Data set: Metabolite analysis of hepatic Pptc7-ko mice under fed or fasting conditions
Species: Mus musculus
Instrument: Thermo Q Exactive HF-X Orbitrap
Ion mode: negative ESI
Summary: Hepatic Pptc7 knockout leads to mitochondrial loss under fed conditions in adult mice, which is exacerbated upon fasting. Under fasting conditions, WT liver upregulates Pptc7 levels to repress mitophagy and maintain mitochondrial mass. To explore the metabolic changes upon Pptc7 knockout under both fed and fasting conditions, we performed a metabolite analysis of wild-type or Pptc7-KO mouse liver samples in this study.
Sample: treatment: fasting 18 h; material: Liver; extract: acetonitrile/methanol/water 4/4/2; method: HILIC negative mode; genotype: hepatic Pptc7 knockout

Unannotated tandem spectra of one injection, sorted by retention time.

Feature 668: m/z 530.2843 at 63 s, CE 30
[530.2857,999]
[413.8270,18]
[226.8603,32]
[130.9984,19]
[122.9747,94]
[96.9592,26]
[96.9384,15]
[61.9873,43]

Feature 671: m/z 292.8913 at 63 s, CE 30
[292.8913,238]
[274.8808,999]
[232.9243,187]

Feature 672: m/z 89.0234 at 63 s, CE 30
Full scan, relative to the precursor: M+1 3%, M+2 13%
[89.0234,999]
[87.0077,21]
[71.0127,23]

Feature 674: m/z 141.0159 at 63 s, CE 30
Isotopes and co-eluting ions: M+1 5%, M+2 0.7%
[141.0198,273]
[127.1012,23]
[111.1441,25]
[106.8518,27]
[62.0101,23]
[60.9562,25]
[59.0127,999]

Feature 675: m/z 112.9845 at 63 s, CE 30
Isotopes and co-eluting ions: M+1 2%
[112.9845,78]
[68.9947,999]

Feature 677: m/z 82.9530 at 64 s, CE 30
[82.9531,999]
[66.9581,37]

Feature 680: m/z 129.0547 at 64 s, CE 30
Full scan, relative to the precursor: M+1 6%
[129.0548,999]
[117.9009,85]
[111.8429,77]
[59.9065,80]

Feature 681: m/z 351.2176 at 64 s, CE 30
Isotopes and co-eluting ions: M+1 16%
[351.2176,999]
[333.2071,13]
[332.8447,6]
[292.8912,7]
[274.8806,7]
[273.1947,55]
[255.2329,64]
[61.9872,12]

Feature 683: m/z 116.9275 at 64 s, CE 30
[116.9276,999]
[99.9248,106]

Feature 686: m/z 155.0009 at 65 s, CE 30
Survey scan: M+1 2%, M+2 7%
[59.0127,999]

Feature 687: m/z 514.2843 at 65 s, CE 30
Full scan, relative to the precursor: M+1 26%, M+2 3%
[514.2842,999]

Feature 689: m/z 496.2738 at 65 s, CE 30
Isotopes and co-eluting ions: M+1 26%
[496.2737,999]
[414.8293,5]

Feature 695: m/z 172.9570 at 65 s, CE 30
[172.9572,140]
[154.9465,999]

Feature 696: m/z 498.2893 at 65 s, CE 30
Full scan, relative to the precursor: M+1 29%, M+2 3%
[498.2897,999]
[264.1578,9]

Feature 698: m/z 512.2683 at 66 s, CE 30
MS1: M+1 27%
[512.2686,999]
[511.5165,5]

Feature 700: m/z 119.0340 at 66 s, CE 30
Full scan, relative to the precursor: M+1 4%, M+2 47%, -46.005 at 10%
[112.0996,141]
[100.8747,131]
[93.0336,141]
[79.9563,999]
[77.0386,680]
[76.9509,140]
[61.9872,217]

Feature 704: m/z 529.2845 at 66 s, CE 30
[512.2695,165]
[370.8851,135]
[365.2005,173]
[285.2763,139]
[267.7386,140]
[228.1621,159]
[228.1507,273]
[204.9169,136]
[201.1572,137]
[152.0618,150]
[144.9372,147]
[124.9461,189]
[122.9747,999]
[100.9971,129]
[96.9590,158]
[67.0859,152]
[61.9873,252]

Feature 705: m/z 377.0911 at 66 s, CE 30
[335.8813,72]
[317.8691,304]
[314.8733,567]
[295.8886,165]
[292.8915,490]
[282.2531,57]
[277.8766,234]
[276.8772,80]
[274.8808,769]
[261.9071,87]
[232.9246,122]
[228.1457,52]
[202.1732,44]
[199.8681,51]
[194.9390,116]
[189.7955,48]
[158.1974,46]
[134.0462,80]
[126.0023,49]
[124.0064,550]
[96.9592,355]
[61.9872,999]

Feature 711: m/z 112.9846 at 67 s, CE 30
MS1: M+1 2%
[112.9845,64]
[68.9946,999]

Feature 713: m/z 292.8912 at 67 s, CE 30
[292.8912,244]
[274.8806,999]
[232.9242,195]

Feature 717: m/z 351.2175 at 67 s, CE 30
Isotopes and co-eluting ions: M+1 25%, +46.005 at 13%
[351.2175,999]
[333.2076,12]
[332.8444,7]
[292.8914,8]
[274.8811,8]
[273.1948,52]
[269.2488,5]
[255.2326,78]
[61.9872,16]

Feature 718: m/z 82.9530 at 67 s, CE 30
[82.9530,999]
[66.9581,39]

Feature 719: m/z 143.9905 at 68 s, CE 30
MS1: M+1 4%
[61.9872,999]

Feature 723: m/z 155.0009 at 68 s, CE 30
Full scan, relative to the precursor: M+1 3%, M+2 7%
[59.0127,999]

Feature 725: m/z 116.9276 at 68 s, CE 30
[116.9276,999]
[99.9248,106]

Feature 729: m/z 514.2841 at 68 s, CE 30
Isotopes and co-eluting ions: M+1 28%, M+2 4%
[514.2840,999]
[513.5320,5]

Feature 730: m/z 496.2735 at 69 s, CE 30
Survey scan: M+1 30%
[496.2736,999]
[414.8317,10]
[413.8243,6]

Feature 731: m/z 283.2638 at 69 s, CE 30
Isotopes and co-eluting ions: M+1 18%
[283.2639,999]
[283.1545,6]
[283.1104,27]

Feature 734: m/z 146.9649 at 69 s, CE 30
[146.9649,24]
[61.9872,999]
[61.9554,28]
[57.9745,38]

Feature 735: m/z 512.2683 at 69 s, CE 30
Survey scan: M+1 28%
[512.2685,999]
[511.5207,6]

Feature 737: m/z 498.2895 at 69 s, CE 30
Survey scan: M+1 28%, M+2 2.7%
[498.2895,999]

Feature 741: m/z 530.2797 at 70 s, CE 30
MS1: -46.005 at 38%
[530.2829,999]
[525.2698,35]
[507.5663,33]
[346.8560,36]
[294.7275,31]
[248.8192,29]
[239.8761,30]
[210.8545,30]
[158.2048,30]
[129.9028,39]
[122.9748,281]
[89.9538,32]
[61.9873,33]

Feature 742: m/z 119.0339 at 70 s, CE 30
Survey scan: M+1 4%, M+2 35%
[101.9233,63]
[79.9563,999]
[61.9872,85]
[59.0127,110]

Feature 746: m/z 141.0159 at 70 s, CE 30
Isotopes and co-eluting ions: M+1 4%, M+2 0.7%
[141.0198,293]
[111.8723,31]
[101.8575,26]
[94.8733,30]
[81.8820,24]
[59.0127,999]
[58.9831,28]

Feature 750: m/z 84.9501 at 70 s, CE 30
[84.9501,999]
[68.9552,34]

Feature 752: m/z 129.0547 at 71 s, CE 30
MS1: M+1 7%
[129.0545,765]
[85.0284,999]

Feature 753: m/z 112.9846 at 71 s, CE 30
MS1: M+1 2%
[112.9845,72]
[68.9947,999]

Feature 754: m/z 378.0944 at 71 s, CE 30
[378.0945,999]
[354.8657,33]
[335.8811,35]
[318.8688,32]
[317.8693,257]
[316.8708,34]
[314.8733,413]
[298.1176,56]
[296.8626,34]
[295.8870,159]
[292.8918,233]
[282.2519,67]
[277.8762,139]
[274.8807,324]
[261.9074,38]
[233.9245,48]
[229.1488,46]
[194.9393,72]
[129.0549,58]
[124.0062,198]
[96.9590,203]
[61.9872,487]

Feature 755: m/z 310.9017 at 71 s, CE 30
[292.8913,589]
[274.8807,999]
[61.9872,40]

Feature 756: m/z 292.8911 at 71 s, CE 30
[292.8912,238]
[274.8807,999]
[232.9243,203]

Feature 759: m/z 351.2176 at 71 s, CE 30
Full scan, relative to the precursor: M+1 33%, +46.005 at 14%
[351.2175,999]
[333.2069,9]
[332.8446,13]
[314.8739,7]
[308.8523,5]
[292.8916,14]
[274.8803,15]
[273.1946,71]
[269.2485,8]
[269.2123,6]
[255.2327,106]
[116.9275,7]
[61.9872,8]

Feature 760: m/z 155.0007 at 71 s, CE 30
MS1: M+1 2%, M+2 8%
[136.9359,25]
[59.0127,999]

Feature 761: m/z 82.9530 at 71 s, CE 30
[82.9531,999]
[66.9581,39]

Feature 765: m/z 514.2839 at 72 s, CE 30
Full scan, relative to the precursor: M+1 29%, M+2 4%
[514.2843,999]
[513.5303,5]

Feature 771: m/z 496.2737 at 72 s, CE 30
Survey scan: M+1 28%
[496.2739,999]
[435.8062,5]
[414.8324,12]
[413.8252,10]

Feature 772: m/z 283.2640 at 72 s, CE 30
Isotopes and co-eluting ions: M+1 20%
[283.2641,999]
[283.1101,21]
[282.9518,7]

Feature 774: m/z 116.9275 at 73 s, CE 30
[116.9275,999]
[99.9248,107]
[71.0491,10]

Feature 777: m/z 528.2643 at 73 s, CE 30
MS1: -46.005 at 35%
[513.8735,103]
[350.1387,116]
[342.0271,107]
[300.0361,219]
[228.1608,124]
[226.8704,262]
[185.1855,102]
[122.9747,999]
[83.9525,107]
[61.9874,116]

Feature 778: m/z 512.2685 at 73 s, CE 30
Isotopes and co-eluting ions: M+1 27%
[512.2683,999]

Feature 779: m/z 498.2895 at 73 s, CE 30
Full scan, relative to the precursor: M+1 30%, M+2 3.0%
[498.2894,999]

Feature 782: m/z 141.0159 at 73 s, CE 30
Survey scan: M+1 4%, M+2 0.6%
[141.0199,268]
[121.7041,35]
[99.1334,31]
[97.7823,31]
[92.2136,32]
[66.5015,31]
[59.4466,31]
[59.0127,999]
[50.6436,30]

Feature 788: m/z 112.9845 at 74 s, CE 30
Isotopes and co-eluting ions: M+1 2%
[112.9846,72]
[68.9947,999]

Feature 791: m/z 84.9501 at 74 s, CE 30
[84.9501,999]
[68.9551,30]

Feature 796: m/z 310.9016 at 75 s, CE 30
[292.8913,564]
[274.8807,999]
[232.9245,22]
[61.9872,36]

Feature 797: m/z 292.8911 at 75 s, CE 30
[292.8914,230]
[274.8808,999]
[232.9244,190]

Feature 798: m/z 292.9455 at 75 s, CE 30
[274.8808,999]
[232.9244,187]

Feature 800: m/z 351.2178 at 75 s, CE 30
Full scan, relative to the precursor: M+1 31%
[351.2175,999]
[333.2072,8]
[332.8445,19]
[314.8738,9]
[300.0371,5]
[292.8913,24]
[274.8810,20]
[273.1948,82]
[269.2484,10]
[269.2123,9]
[255.2325,162]
[227.8292,7]
[116.9274,12]
[61.9872,11]

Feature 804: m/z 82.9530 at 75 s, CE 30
[82.9531,999]
[66.9581,37]

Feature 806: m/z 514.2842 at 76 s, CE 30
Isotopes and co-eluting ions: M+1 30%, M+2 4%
[514.2841,999]
[513.5275,5]

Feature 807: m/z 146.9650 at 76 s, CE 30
[61.9872,999]

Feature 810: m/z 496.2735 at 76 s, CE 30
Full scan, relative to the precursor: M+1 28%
[496.2737,999]
[435.8064,11]
[414.8312,16]
[413.8239,13]

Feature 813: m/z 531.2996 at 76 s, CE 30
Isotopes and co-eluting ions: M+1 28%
[506.2487,119]
[413.8814,116]
[272.7760,125]
[261.7117,112]
[215.9097,126]
[181.1497,147]
[122.9746,999]

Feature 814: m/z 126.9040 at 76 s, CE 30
[126.9941,6]
[126.9040,999]
